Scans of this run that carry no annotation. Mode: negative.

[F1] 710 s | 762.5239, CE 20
702.506|100 / 253.218|49 / 241.215|29 / 301.213|20 / 703.510|14 / 267.230|14 / 478.288|13 / 304.236|8 / 196.036|8 / 303.231|7 / 255.234|7 / 490.993|7 / 140.011|6 / 595.034|6 / 348.985|5 / 279.235|5 / 281.246|5 / 458.281|5 / 631.432|3 / 338.149|3 / 658.009|3 / 703.268|3 / 703.384|3 / 550.992|3 / 562.111|3 / 706.452|2 / 458.318|2 / 524.683|2

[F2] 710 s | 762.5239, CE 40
253.219|100 / 241.220|51 / 301.216|31 / 267.233|27 / 227.204|24 / 196.035|13 / 254.217|12 / 414.990|12 / 578.976|9 / 442.974|8 / 498.993|8 / 224.066|6 / 281.249|6 / 405.014|6 / 256.235|5 / 268.241|4 / 434.259|4 / 464.287|3 / 430.024|3 / 659.113|3 / 241.774|2 / 254.068|2 / 469.998|2 / 168.047|2 / 506.612|1 / 414.075|1 / 486.294|1 / 538.983|1

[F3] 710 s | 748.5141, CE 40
255.234|100 / 253.219|53 / 282.251|41 / 227.200|35 / 256.237|33 / 281.248|27 / 225.188|27 / 254.220|26 / 372.991|12 / 125.096|12 / 467.980|9 / 582.033|7 / 154.996|6 / 284.259|5 / 480.310|2 / 255.283|2 / 688.546|2 / 282.778|2 / 457.012|2 / 227.253|1 / 255.306|1 / 256.746|1

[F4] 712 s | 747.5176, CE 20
747.515|100 / 281.248|73 / 255.230|58 / 256.237|13 / 283.262|8 / 293.042|7 / 282.246|5 / 730.052|4 / 585.058|3 / 689.458|3 / 688.476|2 / 687.543|2 / 363.187|2 / 328.236|2 / 689.968|2 / 282.934|1 / 281.205|1 / 688.899|1 / 153.191|1 / 437.656|1 / 281.349|1

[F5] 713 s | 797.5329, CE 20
797.538|100 / 305.245|38 / 307.264|23 / 279.232|22 / 281.249|14 / 306.253|14 / 391.224|10 / 669.023|10 / 305.005|10 / 486.090|9 / 554.014|7 / 651.013|7 / 691.420|6 / 303.230|6 / 526.089|6 / 759.402|5 / 272.989|5 / 528.992|5 / 520.982|5 / 279.005|5 / 737.526|5 / 613.041|4 / 152.991|4 / 605.031|4 / 281.772|3 / 486.124|3 / 614.001|2 / 549.816|2

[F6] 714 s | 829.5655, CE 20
829.565|100 / 377.207|7 / 241.012|6 / 604.026|5 / 257.025|4 / 603.035|3 / 587.333|3 / 242.221|3 / 397.007|2 / 769.027|2 / 241.212|2 / 769.546|2 / 694.477|2 / 745.499|2 / 704.002|2 / 289.292|2 / 493.008|1 / 307.250|1 / 742.512|1 / 783.634|1 / 540.268|1 / 615.190|1 / 666.096|1 / 539.261|1 / 245.061|1 / 242.012|1

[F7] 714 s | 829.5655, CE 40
289.295|100 / 288.291|75 / 829.571|71 / 241.215|66 / 241.011|56 / 242.221|53 / 152.995|44 / 378.209|38 / 539.256|32 / 222.999|28 / 377.209|20 / 540.258|18 / 430.010|17 / 561.015|16 / 298.039|15 / 558.270|14 / 368.973|14 / 404.014|13 / 244.988|13 / 471.429|12 / 395.215|11 / 190.127|10 / 280.235|10 / 587.341|9 / 279.234|9 / 541.274|9 / 281.241|9 / 586.330|7

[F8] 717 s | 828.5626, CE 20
828.562|100 / 377.212|4 / 241.013|3 / 241.215|3 / 288.291|3 / 152.992|2 / 629.655|2 / 768.545|2 / 313.029|2 / 474.968|1 / 315.050|1 / 539.256|1 / 297.033|1 / 350.826|1

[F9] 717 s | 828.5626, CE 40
241.218|100 / 288.291|67 / 241.011|62 / 828.560|45 / 377.212|21 / 539.258|17 / 288.267|12 / 297.039|12 / 289.294|11 / 315.050|9 / 307.256|7 / 150.911|6 / 427.003|6 / 612.985|6 / 540.257|5 / 152.991|5 / 557.263|5 / 333.055|4 / 395.220|3 / 223.001|3 / 587.324|2 / 242.903|2 / 722.702|2 / 223.982|2 / 279.234|2 / 513.972|2 / 241.069|1 / 241.302|1

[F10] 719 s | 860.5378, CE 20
860.539|100 / 241.007|10 / 306.242|8 / 800.560|7 / 255.228|7 / 438.014|7 / 800.582|6 / 222.999|6 / 580.295|5 / 417.244|5 / 706.986|5 / 592.967|5 / 665.101|5 / 327.224|4 / 632.086|4 / 280.241|4 / 391.223|4 / 281.244|3 / 843.020|3 / 598.308|3 / 525.013|2 / 736.940|2 / 554.276|2 / 573.012|2 / 843.413|1 / 620.054|1 / 642.688|1 / 857.836|1

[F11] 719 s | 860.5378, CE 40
241.011|100 / 860.533|78 / 255.231|68 / 281.246|59 / 279.234|57 / 282.253|38 / 280.234|29 / 256.239|28 / 306.253|15 / 577.271|14 / 477.017|14 / 581.292|13 / 503.448|13 / 392.220|11 / 554.276|10 / 578.285|8 / 494.549|7 / 849.790|5 / 416.264|4 / 436.996|4 / 305.242|3 / 255.294|3 / 531.016|3 / 367.005|3 / 580.535|2 / 416.179|2 / 153.070|2 / 241.067|2

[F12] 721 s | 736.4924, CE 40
303.234|100 / 253.218|50 / 227.201|27 / 140.013|27 / 283.006|18 / 228.208|17 / 366.974|14 / 481.995|11 / 538.996|9 / 402.974|9 / 656.031|8 / 241.212|6 / 637.063|6 / 205.189|6 / 259.237|5 / 254.221|4 / 257.237|3 / 479.906|3 / 303.307|2 / 448.656|2 / 714.511|1 / 283.070|1 / 247.199|1 / 574.694|1

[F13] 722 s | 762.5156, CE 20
762.506|100 / 255.232|55 / 329.249|55 / 327.234|50 / 283.242|35 / 702.504|33 / 241.216|23 / 303.233|21 / 182.126|12 / 328.234|12 / 253.218|11 / 224.064|11 / 434.267|8 / 453.397|7 / 279.232|7 / 676.493|7 / 196.032|6 / 703.513|5 / 327.382|4 / 288.082|4 / 285.255|4 / 285.117|3 / 285.080|2 / 522.980|2 / 494.320|2 / 255.878|2 / 703.236|2 / 466.294|2

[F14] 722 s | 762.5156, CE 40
255.234|100 / 253.218|49 / 241.217|34 / 329.247|26 / 227.198|26 / 303.228|24 / 283.243|21 / 223.171|19 / 117.067|15 / 452.286|14 / 231.208|12 / 224.068|8 / 279.241|7 / 138.061|7 / 421.247|6 / 239.203|5 / 534.848|3 / 536.205|2 / 327.788|2 / 389.729|1 / 255.898|1 / 253.981|1

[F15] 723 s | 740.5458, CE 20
740.546|100 / 288.292|46 / 241.219|10 / 377.210|4 / 152.995|3 / 180.070|3 / 469.259|3 / 394.994|3 / 288.240|3 / 451.248|2 / 171.007|2 / 497.017|2 / 305.250|1 / 701.065|1 / 498.321|1 / 303.230|1 / 706.352|1 / 288.355|1 / 452.265|1 / 473.001|1 / 721.022|1 / 242.217|1 / 661.295|1 / 245.143|1 / 426.708|1 / 424.283|1

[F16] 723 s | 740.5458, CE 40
288.292|100 / 241.216|30 / 152.996|17 / 171.004|7 / 151.042|4 / 305.213|2 / 451.249|2 / 288.260|2 / 414.973|2 / 241.286|1 / 288.354|1 / 367.985|1

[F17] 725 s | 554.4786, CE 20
508.473|100 / 252.230|47 / 235.207|43 / 390.979|32 / 478.456|30 / 280.242|28 / 237.228|26 / 331.989|21 / 309.011|19 / 209.193|18 / 215.991|17 / 476.434|16 / 261.976|11 / 314.985|11 / 241.968|5 / 318.019|4 / 189.102|3 / 332.033|2 / 235.268|2 / 320.137|2 / 252.294|1 / 230.940|1 / 319.807|1

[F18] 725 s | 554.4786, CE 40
236.996|100 / 413.993|61 / 255.253|57 / 387.991|32 / 478.466|20 / 547.885|13 / 306.982|8 / 438.231|8 / 252.777|8 / 177.214|7 / 435.143|7 / 237.077|6 / 343.883|6 / 255.288|3

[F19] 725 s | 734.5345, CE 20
674.515|100 / 253.219|64 / 150.017|15 / 392.229|13 / 225.186|12 / 227.199|8 / 391.217|7 / 463.986|6 / 281.243|6 / 570.025|6 / 582.937|6 / 487.944|6 / 675.532|6 / 417.223|5 / 253.285|4 / 422.261|4 / 255.001|4 / 674.783|4 / 572.980|4 / 243.172|3 / 368.999|3 / 281.312|2 / 675.587|2 / 674.611|2 / 675.099|2 / 676.577|2 / 674.665|1 / 566.349|1

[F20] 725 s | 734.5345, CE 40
253.217|100 / 225.187|16 / 350.212|15 / 438.300|14 / 255.230|13 / 227.201|13 / 228.206|11 / 420.283|9 / 438.239|9 / 323.987|8 / 465.313|7 / 254.903|6 / 346.020|5 / 180.122|5 / 449.991|5 / 465.994|4 / 464.305|4 / 199.170|3 / 464.968|3 / 446.296|3 / 253.265|3 / 465.109|3 / 464.657|2 / 254.745|2 / 254.772|1

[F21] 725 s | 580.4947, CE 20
534.490|100 / 254.247|22 / 280.261|12 / 542.002|9 / 300.989|8 / 283.024|8 / 296.253|7 / 265.030|7 / 235.204|5 / 563.289|4 / 372.145|2 / 534.741|2 / 534.773|2 / 392.023|1

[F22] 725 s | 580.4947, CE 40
280.266|100 / 237.223|36 / 518.539|33 / 266.248|19 / 296.263|14 / 453.982|14 / 264.232|14 / 366.992|12 / 233.181|11 / 505.101|6 / 562.518|5 / 320.342|2 / 190.779|2 / 193.778|2 / 285.350|1 / 406.253|1

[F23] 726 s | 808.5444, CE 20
740.546|100 / 748.527|86 / 301.220|57 / 288.292|50 / 749.530|29 / 464.311|26 / 721.484|14 / 242.218|14 / 284.270|14 / 555.002|11 / 741.554|10 / 281.244|9 / 455.215|9 / 627.994|9 / 377.195|9 / 186.967|9 / 302.219|8 / 257.227|7 / 469.250|7 / 644.971|7 / 435.245|7 / 303.229|5 / 545.041|5 / 282.246|5 / 241.211|5 / 742.720|4 / 438.268|4 / 683.990|4

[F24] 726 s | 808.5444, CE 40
288.294|100 / 241.218|73 / 464.315|45 / 740.543|39 / 171.008|29 / 153.001|29 / 301.215|29 / 283.263|26 / 397.032|23 / 289.293|16 / 255.232|15 / 209.022|14 / 350.980|12 / 469.252|11 / 748.616|10 / 435.246|10 / 479.990|9 / 153.086|8 / 669.015|8 / 601.972|7 / 464.021|6 / 281.248|6 / 257.225|5 / 210.028|5 / 605.001|5 / 108.042|5 / 282.042|5 / 493.982|4

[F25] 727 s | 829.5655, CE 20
829.565|100 / 241.215|9 / 242.222|6 / 241.010|5 / 539.263|5 / 271.114|4 / 395.217|4 / 312.917|4 / 413.306|4 / 809.014|3 / 296.996|2 / 541.274|2 / 564.994|2 / 810.078|2 / 461.020|2 / 343.020|1 / 679.850|1 / 786.146|1 / 768.542|1 / 708.099|1 / 498.903|1 / 605.036|1 / 539.342|1

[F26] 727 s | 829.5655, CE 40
288.291|100 / 829.569|82 / 289.293|75 / 242.018|68 / 241.217|68 / 539.259|54 / 305.237|54 / 152.993|50 / 378.212|43 / 511.996|41 / 377.211|36 / 242.222|36 / 241.013|35 / 390.997|34 / 307.251|30 / 476.969|26 / 303.232|26 / 171.878|24 / 540.263|21 / 306.250|20 / 233.230|15 / 320.984|15 / 283.006|12 / 678.012|12 / 241.283|11 / 587.347|9 / 714.929|7 / 557.333|7

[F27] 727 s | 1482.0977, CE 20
740.545|100 / 1482.091|20 / 741.548|9 / 740.649|3 / 739.533|2 / 740.478|2 / 1453.136|2 / 740.741|2 / 742.550|2 / 740.943|1 / 1134.011|1 / 500.271|1

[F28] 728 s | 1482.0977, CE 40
740.547|100 / 741.550|17 / 739.541|4 / 288.294|4 / 241.217|3 / 377.211|3 / 498.315|2 / 964.328|2 / 451.246|2 / 741.396|1 / 742.541|1 / 720.511|1 / 740.820|1 / 740.682|1 / 740.949|1

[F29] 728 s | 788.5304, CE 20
788.524|100 / 327.232|55 / 281.249|46 / 728.523|41 / 267.232|33 / 283.241|18 / 253.217|17 / 158.108|12 / 239.200|9 / 478.290|8 / 254.227|7 / 203.181|7 / 285.256|7 / 328.236|6 / 184.966|5 / 279.229|5 / 282.251|5 / 305.249|5 / 492.303|4 / 140.014|4 / 549.050|4 / 196.040|4 / 112.986|3 / 479.297|3 / 328.033|3 / 720.505|3 / 729.530|3 / 504.310|2

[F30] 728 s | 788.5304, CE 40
281.247|100 / 267.230|56 / 253.218|37 / 303.232|18 / 282.249|15 / 480.307|14 / 211.172|13 / 327.230|13 / 270.018|11 / 268.237|11 / 606.015|11 / 265.213|10 / 328.237|10 / 241.212|9 / 301.218|9 / 196.028|6 / 140.011|6 / 279.231|3 / 153.823|2 / 328.704|2 / 282.282|2 / 267.292|2 / 279.744|1

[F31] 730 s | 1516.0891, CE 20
773.531|100 / 774.534|93 / 741.548|33 / 1516.086|32 / 740.542|25 / 775.535|12 / 1034.743|8 / 491.279|7 / 753.545|7 / 760.514|6 / 775.142|5 / 853.210|4 / 774.074|4 / 775.013|4 / 774.787|3 / 773.892|3 / 774.137|2 / 815.961|2 / 777.018|2 / 775.197|2 / 743.196|2 / 773.668|2 / 759.491|2 / 741.640|2 / 775.594|2 / 1098.593|1 / 741.706|1 / 774.258|1

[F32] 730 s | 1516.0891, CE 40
773.532|100 / 774.539|70 / 741.548|63 / 740.543|56 / 281.248|21 / 775.533|20 / 510.273|10 / 282.250|8 / 743.541|8 / 771.509|7 / 308.275|7 / 774.462|6 / 241.217|6 / 1028.100|5 / 774.042|4 / 774.127|4 / 1516.096|4 / 774.199|3 / 772.480|3 / 794.838|3 / 773.707|3 / 167.380|2 / 774.423|2 / 775.423|2 / 742.142|2 / 739.530|2 / 773.867|2 / 794.512|2

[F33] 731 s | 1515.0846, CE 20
773.530|100 / 740.545|24 / 1515.086|12 / 774.538|11 / 340.023|6 / 741.550|5 / 220.742|3 / 772.416|2 / 1144.672|2 / 1368.995|2 / 739.550|2 / 774.152|2 / 776.524|2 / 775.528|2 / 734.519|2 / 596.992|1 / 773.755|1 / 759.500|1 / 1498.090|1 / 740.654|1 / 774.800|1 / 789.509|1 / 775.742|1

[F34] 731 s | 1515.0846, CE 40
773.531|100 / 740.541|47 / 774.539|25 / 281.249|18 / 288.293|11 / 741.550|5 / 241.207|5 / 739.513|3 / 713.499|3 / 726.513|3 / 417.242|2 / 1097.093|2 / 772.508|2 / 660.957|2 / 749.983|2 / 133.624|2 / 745.082|2 / 145.230|2 / 141.278|2 / 773.745|2 / 281.387|1 / 722.494|1 / 742.634|1 / 741.907|1 / 1145.054|1 / 1456.638|1 / 773.844|1 / 522.194|1

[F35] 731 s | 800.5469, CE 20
800.551|100 / 740.523|90 / 277.216|51 / 281.252|40 / 282.250|37 / 305.247|36 / 307.263|27 / 741.519|22 / 279.233|21 / 278.218|15 / 255.229|15 / 555.017|12 / 308.267|11 / 306.247|10 / 536.290|10 / 308.246|9 / 349.008|6 / 535.299|6 / 741.471|6 / 654.094|5 / 480.300|3 / 308.128|3 / 797.513|2 / 640.047|2 / 333.034|2 / 504.307|2 / 277.262|2 / 485.528|2

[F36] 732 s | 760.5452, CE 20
700.527|100 / 253.216|55 / 701.524|12 / 673.485|9 / 296.274|9 / 380.993|8 / 436.273|7 / 281.248|7 / 268.231|7 / 403.228|6 / 701.481|6 / 478.255|6 / 595.095|5 / 743.340|5 / 464.300|4 / 532.017|4 / 686.647|4 / 269.250|4 / 267.230|4 / 700.462|3 / 743.005|3 / 420.992|3 / 282.112|2 / 673.922|2 / 585.001|2 / 282.252|2 / 657.744|2 / 701.117|2

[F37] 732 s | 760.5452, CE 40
253.216|100 / 282.252|32 / 281.251|22 / 295.263|21 / 268.236|9 / 254.218|8 / 465.307|7 / 279.238|6 / 576.973|6 / 251.199|6 / 446.294|6 / 269.224|5 / 375.225|5 / 253.825|5 / 515.033|4 / 396.001|4 / 227.029|3 / 714.628|3 / 464.313|3 / 333.865|3 / 268.853|3 / 462.294|2 / 577.011|2 / 504.025|2 / 478.543|2 / 488.021|2 / 478.437|2 / 450.780|1

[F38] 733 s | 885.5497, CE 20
885.549|100 / 241.009|9 / 305.232|6 / 396.972|4 / 297.042|3 / 396.011|3 / 504.971|2 / 566.067|2 / 865.028|2 / 516.126|2 / 599.317|1 / 578.986|1 / 603.484|1 / 282.266|1

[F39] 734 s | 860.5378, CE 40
241.011|100 / 283.264|62 / 860.535|54 / 152.994|34 / 284.266|29 / 277.221|29 / 256.235|27 / 278.221|19 / 305.247|19 / 306.252|15 / 223.003|14 / 242.015|11 / 575.262|11 / 285.221|9 / 477.003|8 / 409.233|7 / 279.230|6 / 603.298|6 / 576.268|6 / 391.212|5 / 582.312|5 / 255.234|5 / 420.261|4 / 259.020|4 / 261.256|3 / 282.247|3 / 599.332|3 / 414.212|3

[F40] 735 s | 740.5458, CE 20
740.545|100 / 288.294|57 / 377.207|12 / 241.216|11 / 289.297|8 / 209.019|5 / 152.995|4 / 378.213|4 / 469.255|3 / 451.228|2 / 209.066|1

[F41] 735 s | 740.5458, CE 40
288.293|100 / 241.216|33 / 152.994|16 / 171.004|6 / 289.293|5 / 451.238|4 / 288.359|2 / 413.016|2 / 287.291|2 / 469.249|1 / 289.355|1 / 242.104|1

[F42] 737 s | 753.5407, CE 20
753.539|100 / 666.509|76 / 241.215|65 / 288.290|37 / 377.210|29 / 693.516|23 / 395.224|17 / 257.215|15 / 424.282|10 / 242.223|10 / 667.510|10 / 305.066|9 / 694.462|7 / 255.231|7 / 318.355|6 / 152.993|5 / 655.997|5 / 694.019|5 / 692.509|4 / 666.814|3 / 305.089|3 / 378.023|3 / 656.029|2 / 535.493|2 / 693.972|2 / 256.237|2 / 663.778|1 / 472.730|1

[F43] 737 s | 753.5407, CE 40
241.216|100 / 288.291|73 / 152.996|40 / 256.239|24 / 239.989|9 / 242.220|7 / 378.213|7 / 510.978|5 / 522.997|5 / 395.221|4 / 591.062|4 / 232.273|4 / 631.596|4 / 464.973|3 / 241.277|2 / 255.278|2 / 255.227|2 / 377.766|1 / 256.924|1

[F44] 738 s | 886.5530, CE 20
886.551|100 / 604.292|6 / 580.293|5 / 740.050|3 / 417.242|3 / 337.008|3 / 436.247|3 / 579.290|2 / 475.009|1 / 284.194|1 / 881.283|1 / 819.528|1 / 577.410|1 / 723.004|1

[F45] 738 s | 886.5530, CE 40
241.012|100 / 886.553|51 / 282.250|50 / 297.038|49 / 281.250|49 / 305.249|43 / 152.995|37 / 242.012|21 / 444.027|19 / 604.300|19 / 306.250|18 / 417.238|16 / 316.045|14 / 315.048|14 / 597.320|13 / 375.022|12 / 553.275|11 / 259.027|11 / 262.261|10 / 580.290|10 / 442.230|9 / 579.298|6 / 419.391|6 / 418.239|6 / 223.000|6 / 241.261|5 / 303.233|5 / 598.302|5

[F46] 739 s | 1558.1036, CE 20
776.541|100 / 826.560|97 / 1558.099|74 / 852.576|64 / 750.523|32 / 1498.083|27 / 766.540|26 / 716.525|17 / 827.565|12 / 777.540|8 / 1499.073|8 / 792.547|8 / 583.292|7 / 1538.107|7 / 853.577|6 / 690.470|4 / 778.478|4 / 827.160|4 / 828.012|4 / 767.531|4 / 751.521|4 / 776.842|4 / 691.514|3 / 1400.973|3 / 776.213|3 / 690.505|3 / 1500.338|3 / 717.519|3

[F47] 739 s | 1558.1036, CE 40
766.537|100 / 716.522|62 / 792.553|28 / 690.510|25 / 776.554|18 / 826.558|16 / 767.538|15 / 717.522|13 / 255.233|11 / 750.529|10 / 591.015|9 / 851.649|7 / 303.235|7 / 691.507|6 / 799.542|5 / 480.305|4 / 827.569|4 / 281.249|4 / 767.487|4 / 726.317|3 / 776.856|3 / 255.567|3 / 793.563|3 / 809.498|3 / 687.541|3 / 836.567|3 / 853.581|3 / 794.850|3

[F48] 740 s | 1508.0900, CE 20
776.546|100 / 716.523|21 / 1508.089|18 / 777.544|11 / 1448.054|9 / 750.534|5 / 802.557|4 / 788.049|3 / 690.398|2 / 777.037|2 / 717.517|2 / 281.247|2 / 776.654|2 / 774.522|2 / 777.733|2 / 777.825|1 / 1449.058|1 / 1448.423|1 / 1450.313|1 / 776.950|1

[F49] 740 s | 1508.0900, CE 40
716.523|100 / 776.544|19 / 253.215|12 / 690.506|7 / 742.527|5 / 717.527|5 / 802.561|4 / 800.549|4 / 255.228|3 / 645.421|3 / 743.503|3 / 270.725|2 / 750.524|2 / 777.546|1 / 749.523|1 / 716.380|1 / 700.446|1 / 777.670|1 / 717.881|1 / 716.817|1

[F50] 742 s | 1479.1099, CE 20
747.565|100 / 687.542|42 / 1479.113|25 / 748.572|15 / 776.546|12 / 1419.085|6 / 447.237|4 / 716.517|4 / 739.516|2 / 688.495|2 / 689.586|2 / 748.378|1 / 1420.080|1 / 748.716|1 / 195.004|1 / 748.987|1

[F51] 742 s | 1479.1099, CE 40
687.544|100 / 747.567|17 / 688.547|12 / 716.517|9 / 776.545|7 / 688.493|5 / 717.520|2 / 253.216|2 / 168.041|2 / 255.239|1 / 1419.108|1

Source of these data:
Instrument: Agilent 6560 Ion Mobility
Run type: pooled QC
Method: negative mode, DDA, reversed phase lipidomics
Sample: chromatography: Reversed phase; Thermo Hypersil GOLD aQ (100 x 2.1mm,1.9um); material: Kidney
Data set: Hypertonic stress promotes intracellular lipid accumulation via glutamine anaplerosis
